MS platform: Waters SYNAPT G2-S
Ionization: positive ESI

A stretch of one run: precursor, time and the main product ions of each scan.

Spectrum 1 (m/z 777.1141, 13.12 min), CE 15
184.075/58; 367.721/62; 387.231/25; 413.996/27; 575.708/42
592.026/41; 595.463/49; 617.374/25; 631.893/25; 642.393/33
679.029/37; 683.684/33; 719.462/30; 722.777/28; 725.431/30
728.718/33; 744.969/25; 747.795/34; 755.982/36; 758.447/26
758.750/34; 765.796/100

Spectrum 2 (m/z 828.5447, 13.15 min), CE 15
146.982/12; 455.956/34; 623.502/27; 624.505/10; 645.474/92
645.489/97; 646.485/85; 652.602/10; 682.412/10; 686.291/11
690.011/12; 706.900/12; 769.464/72; 769.482/59; 770.481/29
771.482/18; 787.292/13; 798.930/11; 823.847/20; 824.847/13
826.515/15; 828.542/100

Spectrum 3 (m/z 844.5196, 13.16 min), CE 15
144.077/12; 588.067/7; 650.916/5; 671.644/7; 677.609/9
701.116/5; 709.429/9; 785.449/35; 786.428/11; 786.454/17
787.449/11; 804.504/6; 811.174/11; 813.443/8; 818.242/12
823.383/9; 830.453/10; 830.970/6; 836.181/6; 840.764/7
841.562/8; 844.518/100

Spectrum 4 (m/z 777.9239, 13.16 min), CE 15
184.073/100; 476.719/47; 571.181/28; 597.473/35; 638.409/45
658.414/33; 707.196/37; 735.647/28; 739.443/34; 745.225/50
746.034/33; 750.118/27; 754.000/38; 755.307/31; 760.956/43
762.811/32; 763.892/29; 765.473/30; 767.515/41; 773.119/44
774.317/43; 774.636/33

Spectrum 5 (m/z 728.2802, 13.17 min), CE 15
446.932/38; 536.757/31; 538.825/48; 539.828/34; 543.682/30
588.870/40; 595.870/42; 622.050/30; 626.796/83; 634.239/47
634.808/49; 658.077/33; 691.568/40; 694.162/41; 706.137/30
713.190/36; 715.736/31; 718.810/100; 720.668/39; 722.452/31
722.698/34; 724.130/70

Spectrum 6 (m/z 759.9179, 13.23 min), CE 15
184.072/100; 497.294/75; 602.992/54; 617.412/70; 635.199/50
646.925/54; 650.538/63; 654.727/54; 680.417/52; 682.517/79
734.037/61; 737.771/75; 740.458/60; 742.843/51; 746.701/61
747.590/63; 749.045/83; 751.586/66; 751.847/69; 752.781/55
755.087/60; 755.563/89

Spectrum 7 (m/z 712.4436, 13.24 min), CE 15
369.219/46; 429.758/60; 481.296/52; 497.676/45; 499.307/46
533.982/61; 537.066/50; 539.322/74; 631.058/62; 665.704/45
685.399/49; 688.007/50; 696.923/58; 698.095/49; 699.854/51
700.710/73; 703.997/100; 704.643/49; 704.990/59; 706.818/49
709.651/49; 712.453/75

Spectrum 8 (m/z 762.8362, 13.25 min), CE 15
506.480/42; 586.699/45; 682.654/58; 736.946/71; 737.583/44
738.329/49; 739.230/41; 741.599/41; 741.915/66; 742.678/42
743.094/65; 746.791/55; 747.427/96; 749.466/47; 752.021/41
752.633/40; 754.283/44; 755.111/99; 755.139/100; 755.345/55
757.022/68; 758.139/64

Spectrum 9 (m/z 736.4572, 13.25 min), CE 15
504.305/48; 602.687/46; 622.081/63; 633.172/43; 650.886/43
651.809/60; 688.542/50; 698.430/44; 704.264/45; 711.091/60
715.555/48; 715.684/56; 715.719/51; 722.450/83; 723.240/68
723.945/43; 728.443/47; 728.775/100; 731.750/54; 732.279/51
734.461/44; 734.954/89

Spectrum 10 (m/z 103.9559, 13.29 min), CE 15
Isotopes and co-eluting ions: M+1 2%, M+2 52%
87.732/100; 90.843/83

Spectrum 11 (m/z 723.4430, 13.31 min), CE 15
685.100/38; 687.078/50; 705.419/39; 705.452/39; 706.423/42
709.214/92; 710.768/100; 710.872/47; 712.268/66; 712.541/40
713.616/37; 715.894/68; 716.072/39; 716.462/54; 716.523/49
717.363/51; 717.462/50; 717.491/40; 717.685/44; 718.341/48
718.430/52; 718.551/45

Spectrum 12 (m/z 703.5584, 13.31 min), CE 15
90.978/42; 603.288/46; 626.992/42; 658.023/77; 666.686/60
680.075/40; 688.869/63; 689.303/42; 689.652/42; 689.766/43
694.795/74; 694.998/39; 695.188/43; 695.199/35; 696.127/35
696.289/39; 697.269/40; 697.534/50; 697.617/100; 697.914/44
698.330/49; 699.242/35

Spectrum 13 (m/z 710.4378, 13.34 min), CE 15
637.685/66; 662.308/46; 678.052/90; 681.696/53; 685.312/46
686.151/52; 689.601/85; 694.185/54; 697.231/58; 697.244/45
698.590/55; 699.647/62; 699.873/49; 701.226/59; 701.752/56
702.051/47; 702.435/100; 704.029/53; 704.544/63; 705.773/69
706.516/58; 710.433/97

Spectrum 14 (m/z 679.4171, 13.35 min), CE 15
122.924/33; 502.558/19; 545.325/21; 587.606/28; 634.045/22
647.589/17; 656.813/25; 658.151/22; 662.854/28; 664.165/20
668.852/28; 670.720/21; 671.309/17; 671.758/25; 672.664/37
674.312/27; 674.551/19; 675.307/18; 676.085/32; 676.116/29
677.851/18; 679.419/100

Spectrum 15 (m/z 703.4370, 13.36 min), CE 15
504.081/43; 577.687/39; 632.086/42; 669.664/40; 675.501/38
685.027/74; 689.297/37; 689.594/45; 689.866/39; 691.602/44
692.034/67; 694.106/40; 694.447/38; 695.261/42; 696.427/40
696.589/39; 697.235/44; 698.973/43; 699.647/100; 701.243/43
703.428/53; 703.441/49

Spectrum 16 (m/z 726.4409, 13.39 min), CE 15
599.713/35; 643.819/35; 646.013/32; 688.902/40; 698.315/48
703.904/35; 709.043/39; 710.150/32; 713.456/36; 713.678/33
713.728/36; 715.351/52; 716.532/34; 716.572/34; 719.096/32
719.447/34; 719.650/41; 719.759/100; 720.457/38; 721.055/46
721.469/32; 722.230/51

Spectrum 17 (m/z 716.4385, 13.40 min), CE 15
174.938/41; 242.921/43; 242.928/49; 543.991/35; 699.622/47
703.253/67; 703.309/54; 704.252/35; 705.123/42; 707.160/37
707.684/44; 707.702/42; 709.573/39; 710.176/47; 710.327/74
710.546/49; 710.934/59; 712.200/49; 713.513/46; 714.109/38
716.434/100; 716.449/72

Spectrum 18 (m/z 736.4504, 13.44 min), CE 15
89.060/23; 133.087/20; 615.576/27; 674.231/18; 681.419/21
724.188/18; 724.950/18; 726.318/31; 726.731/20; 728.721/21
729.541/19; 730.170/19; 731.462/18; 731.546/26; 734.773/18
736.452/100

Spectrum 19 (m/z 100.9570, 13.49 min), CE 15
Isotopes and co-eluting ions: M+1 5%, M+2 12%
65.368/34; 72.838/42; 73.866/100; 78.477/58; 79.083/29
80.972/22; 98.002/29

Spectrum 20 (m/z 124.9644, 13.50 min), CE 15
60.172/13; 84.961/100; 116.377/22

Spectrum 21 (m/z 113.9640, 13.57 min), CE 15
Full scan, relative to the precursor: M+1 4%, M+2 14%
50.931/10; 50.937/59; 51.015/33; 51.930/15; 52.060/15
59.063/5; 59.079/9; 60.050/7; 64.922/25; 70.012/12
70.952/31; 70.972/7; 71.057/44; 72.939/9; 73.013/100
79.080/10; 87.005/17; 91.003/10; 100.980/12; 103.076/42
105.138/5; 109.999/5

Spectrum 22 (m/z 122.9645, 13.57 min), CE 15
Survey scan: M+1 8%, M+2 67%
55.057/20; 117.530/100

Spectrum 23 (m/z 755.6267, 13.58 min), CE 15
122.072/12; 125.000/23; 170.093/17; 184.071/95; 184.076/100
304.006/21; 401.107/26; 466.075/14; 472.115/13; 489.216/19
527.779/23; 542.285/27; 577.554/14; 584.293/16; 640.626/20
669.963/13; 696.175/14; 697.328/13; 723.470/13; 736.067/14
743.893/18; 749.121/30

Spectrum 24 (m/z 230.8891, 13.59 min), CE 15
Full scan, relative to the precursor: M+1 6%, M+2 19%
118.921/11; 126.915/78; 130.900/12; 130.909/16; 131.905/10
131.917/18; 132.904/57; 134.992/11; 144.904/26; 146.893/15
149.908/23; 150.917/26; 151.911/11; 169.077/11; 169.919/12
170.096/15; 174.130/15; 180.932/12; 182.944/12; 183.053/16
191.848/100; 212.835/11

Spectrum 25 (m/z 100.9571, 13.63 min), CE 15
58.707/100; 74.169/11; 90.206/13; 96.517/40

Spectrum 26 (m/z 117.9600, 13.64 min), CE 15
73.097/4; 75.348/10; 101.918/8; 104.568/100

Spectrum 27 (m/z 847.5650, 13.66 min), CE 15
187.091/46; 430.248/41; 474.068/71; 482.249/60; 534.636/66
535.464/59; 615.531/46; 659.535/42; 672.265/51; 672.594/41
678.875/50; 691.649/46; 693.596/42; 725.693/89; 744.978/48
785.773/43; 792.627/56; 794.402/77; 801.345/100; 809.725/98
817.750/48; 843.567/99

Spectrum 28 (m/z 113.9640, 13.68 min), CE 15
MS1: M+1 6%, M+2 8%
68.927/65; 75.959/51; 80.931/63; 81.115/41; 81.924/65
109.098/40; 113.963/100

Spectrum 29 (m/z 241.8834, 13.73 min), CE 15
72.937/65; 84.958/78; 101.975/45; 112.955/51; 114.950/37
136.062/45; 144.867/41; 145.911/41; 148.938/84; 152.866/47
155.858/63; 155.893/43; 156.894/35; 161.916/39; 164.860/55
172.861/82; 172.866/100; 182.865/57; 201.093/59; 204.832/47
209.873/86; 213.892/65

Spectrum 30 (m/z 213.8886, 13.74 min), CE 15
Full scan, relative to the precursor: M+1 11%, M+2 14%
90.897/29; 90.905/100; 96.958/11; 96.962/59; 100.933/42
101.939/39; 111.869/20; 113.962/32; 118.920/36; 126.966/21
133.926/58; 134.927/48; 134.931/32; 162.081/21; 170.073/50
202.826/40

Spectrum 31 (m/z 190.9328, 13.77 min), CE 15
71.929/33; 107.051/100; 107.903/57; 112.955/89; 114.964/38
132.901/52; 150.915/65; 152.910/52; 187.125/65

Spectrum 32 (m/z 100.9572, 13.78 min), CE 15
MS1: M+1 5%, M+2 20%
101.421/100

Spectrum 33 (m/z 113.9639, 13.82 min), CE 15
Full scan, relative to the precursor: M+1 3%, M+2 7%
74.096/48; 85.027/100; 85.985/79; 86.996/52; 96.131/54
98.097/72; 101.974/62

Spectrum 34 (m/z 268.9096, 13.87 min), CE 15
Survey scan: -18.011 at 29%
127.865/48; 128.895/92; 135.892/67; 139.865/67; 148.093/55
155.861/84; 158.888/83; 163.922/74; 168.925/93; 172.860/78
180.917/85; 186.879/98; 187.873/66; 191.937/86; 199.853/48
202.870/60; 203.875/100; 210.891/85; 211.827/60; 212.890/64
215.784/52; 221.887/57

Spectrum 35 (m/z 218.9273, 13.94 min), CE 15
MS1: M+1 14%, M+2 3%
74.952/53; 114.951/65; 120.082/65; 128.063/70; 130.079/79
131.915/55; 132.902/93; 133.911/90; 136.930/62; 140.898/42
142.066/72; 150.929/44; 150.953/95; 175.094/44; 193.104/58
202.067/100; 202.074/51; 204.905/77; 205.099/63; 216.080/44
217.087/65; 217.094/65

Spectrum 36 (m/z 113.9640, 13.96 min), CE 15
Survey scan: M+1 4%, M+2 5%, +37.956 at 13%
55.995/75; 69.935/100; 71.978/36; 73.958/75; 91.931/34
107.117/36

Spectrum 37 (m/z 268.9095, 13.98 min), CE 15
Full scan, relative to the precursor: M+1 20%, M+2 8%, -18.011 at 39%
98.963/36; 105.042/54; 124.880/52; 128.875/39; 142.921/37
149.925/37; 150.908/39; 150.913/90; 155.861/100; 156.861/39
166.932/87; 167.882/38; 186.937/42; 190.875/36; 192.870/71
210.888/82; 211.109/63; 214.885/48; 215.787/39; 216.946/40
226.100/54; 264.795/45

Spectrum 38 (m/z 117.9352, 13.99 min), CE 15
58.520/100

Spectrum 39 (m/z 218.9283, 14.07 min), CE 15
73.936/31; 115.056/36; 122.946/29; 128.060/100; 130.025/34
131.914/46; 132.901/30; 132.906/48; 133.913/85; 133.976/28
136.932/27; 138.962/51; 168.926/25; 178.909/32; 186.923/24
189.019/49; 191.945/47; 205.828/27; 216.080/36

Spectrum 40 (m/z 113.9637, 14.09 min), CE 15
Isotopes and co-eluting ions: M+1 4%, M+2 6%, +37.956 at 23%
51.999/70; 53.951/96; 65.038/52; 70.003/100; 95.074/74
100.951/96

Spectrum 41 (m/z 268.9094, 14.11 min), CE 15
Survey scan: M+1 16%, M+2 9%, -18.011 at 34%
86.054/40; 113.964/30; 128.895/47; 133.916/32; 152.904/28
170.863/52; 172.862/51; 174.852/72; 177.037/37; 181.903/30
188.857/35; 192.874/42; 192.910/53; 196.869/44; 200.106/42
200.857/28; 210.842/31; 210.876/53; 211.882/33; 212.887/100
227.892/46; 265.801/41

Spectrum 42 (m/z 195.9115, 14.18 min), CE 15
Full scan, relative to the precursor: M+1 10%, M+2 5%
72.986/32; 113.965/46; 120.953/100; 121.954/36; 122.950/39
136.929/38; 138.960/24; 162.936/22; 191.863/41

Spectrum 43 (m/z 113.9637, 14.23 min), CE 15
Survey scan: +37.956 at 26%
63.985/100; 64.030/31; 71.973/38; 103.108/31; 109.043/31

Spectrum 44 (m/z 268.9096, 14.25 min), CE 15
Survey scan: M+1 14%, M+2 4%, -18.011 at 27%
79.026/46; 113.966/28; 132.905/65; 138.988/32; 139.865/63
149.908/31; 152.914/43; 166.936/70; 169.930/31; 184.942/95
187.882/31; 192.867/84; 192.873/100; 195.199/32; 209.874/32
210.848/31; 210.884/58; 212.877/43; 214.007/31; 228.888/59
265.809/43; 266.792/55

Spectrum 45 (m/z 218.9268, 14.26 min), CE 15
77.038/27; 96.940/33; 96.960/20; 115.058/14; 118.922/27
128.874/13; 132.902/83; 133.913/100; 134.060/16; 134.084/26
136.020/17; 151.924/38; 178.078/21; 190.926/16; 217.084/20

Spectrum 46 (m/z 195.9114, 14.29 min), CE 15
70.942/75; 74.954/87; 77.011/40; 88.863/92; 89.940/65
96.917/38; 101.914/100; 107.917/40; 109.971/37; 113.962/70
116.924/55; 117.935/100; 120.952/48; 138.960/100; 151.062/56
155.161/44; 167.984/50; 170.853/71; 177.905/73; 187.903/65
191.113/69; 193.121/44

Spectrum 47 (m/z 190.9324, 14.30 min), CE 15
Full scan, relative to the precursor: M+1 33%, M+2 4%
108.963/8; 132.898/18; 132.903/100; 133.100/8; 134.896/13
135.046/21; 147.948/13; 149.972/25; 150.911/29; 150.916/33
167.158/12; 175.922/12; 176.116/10

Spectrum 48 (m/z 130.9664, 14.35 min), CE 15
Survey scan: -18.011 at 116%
107.052/100

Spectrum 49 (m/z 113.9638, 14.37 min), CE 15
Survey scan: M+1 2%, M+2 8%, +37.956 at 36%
51.200/25; 52.156/31; 52.603/84; 56.868/32; 62.877/25
63.221/27; 65.784/57; 76.986/41; 79.239/34; 81.027/45
82.265/79; 89.311/100; 90.942/29; 91.264/39; 100.359/41

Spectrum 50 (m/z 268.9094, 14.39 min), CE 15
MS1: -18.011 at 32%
70.067/44; 121.971/33; 124.991/30; 132.903/45; 133.903/56
139.867/56; 158.093/50; 172.860/33; 182.936/56; 185.880/39
192.870/33; 208.884/31; 209.817/36; 210.876/100; 211.012/31
212.880/38; 228.897/36; 230.889/33; 246.902/34; 251.908/59
253.848/38; 254.885/31

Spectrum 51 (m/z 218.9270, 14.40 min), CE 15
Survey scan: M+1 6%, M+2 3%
99.004/69; 128.908/67; 130.166/30; 130.880/28; 130.912/30
132.904/27; 133.908/25; 133.913/40; 134.917/50; 136.922/40
138.963/23; 138.993/34; 143.075/25; 148.923/23; 150.914/27
151.921/42; 167.933/67; 179.925/36; 183.907/100; 202.078/34
204.832/25; 217.087/30

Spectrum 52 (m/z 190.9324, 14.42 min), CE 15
72.937/24; 75.928/31; 80.073/59; 81.052/22; 87.874/19
102.924/32; 111.910/30; 131.896/31; 131.912/41; 132.903/100
132.908/82; 133.905/21; 133.915/20; 135.157/22; 146.847/40
146.995/47; 150.912/47; 150.919/20; 166.874/21; 168.925/43
171.846/17; 179.990/45

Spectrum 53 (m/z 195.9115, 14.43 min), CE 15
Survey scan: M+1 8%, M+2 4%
72.937/35; 74.935/37; 96.963/47; 120.958/33; 132.906/35
134.892/33; 138.951/100; 138.961/65; 150.914/84; 168.929/35
176.894/39; 193.871/35

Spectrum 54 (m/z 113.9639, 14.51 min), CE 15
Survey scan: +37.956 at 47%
82.980/100

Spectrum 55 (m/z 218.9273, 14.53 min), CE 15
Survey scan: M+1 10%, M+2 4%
91.053/22; 93.069/18; 111.893/24; 118.920/35; 120.955/27
130.922/18; 132.908/42; 133.913/100; 136.918/15; 136.924/39
136.930/53; 150.912/22; 151.919/28; 155.965/28; 158.816/26
175.102/29; 183.910/29; 184.888/20; 204.089/36; 204.104/48
204.915/27; 214.826/32

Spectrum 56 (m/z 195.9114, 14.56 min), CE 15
89.941/50; 90.948/91; 107.049/69; 116.924/84; 116.953/88
117.934/50; 120.953/100; 135.138/47; 138.957/69; 138.965/56
139.962/100; 142.930/56; 156.086/44; 157.124/62; 159.117/91
162.128/72; 163.083/59; 164.819/66; 176.195/62; 183.069/62
191.117/50; 192.844/50

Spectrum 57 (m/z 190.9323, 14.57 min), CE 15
68.043/23; 72.939/26; 113.949/10; 132.906/100; 134.892/9
135.043/19; 145.175/11; 150.916/11; 152.904/12; 153.909/9

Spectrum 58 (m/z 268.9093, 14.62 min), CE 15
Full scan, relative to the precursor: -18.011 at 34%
90.880/28; 117.009/25; 120.954/26; 132.904/24; 141.072/27
149.820/32; 149.906/39; 155.857/23; 155.863/30; 159.116/20
182.939/21; 184.860/37; 185.861/30; 192.867/22; 194.924/27
200.938/20; 209.874/33; 210.882/100; 213.883/21; 222.055/34
244.798/22; 248.113/27

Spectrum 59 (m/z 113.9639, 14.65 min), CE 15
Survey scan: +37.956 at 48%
102.966/100

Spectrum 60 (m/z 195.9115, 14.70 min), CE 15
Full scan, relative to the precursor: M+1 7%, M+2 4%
62.055/40; 72.938/81; 100.117/87; 110.017/33; 110.119/100
113.155/48; 117.936/60; 118.918/56; 120.957/62; 123.089/40
132.094/46; 136.933/40; 136.981/38; 138.952/48; 138.965/37
138.977/46; 143.154/62; 150.017/44; 156.964/94; 169.869/35
179.180/44; 187.961/56
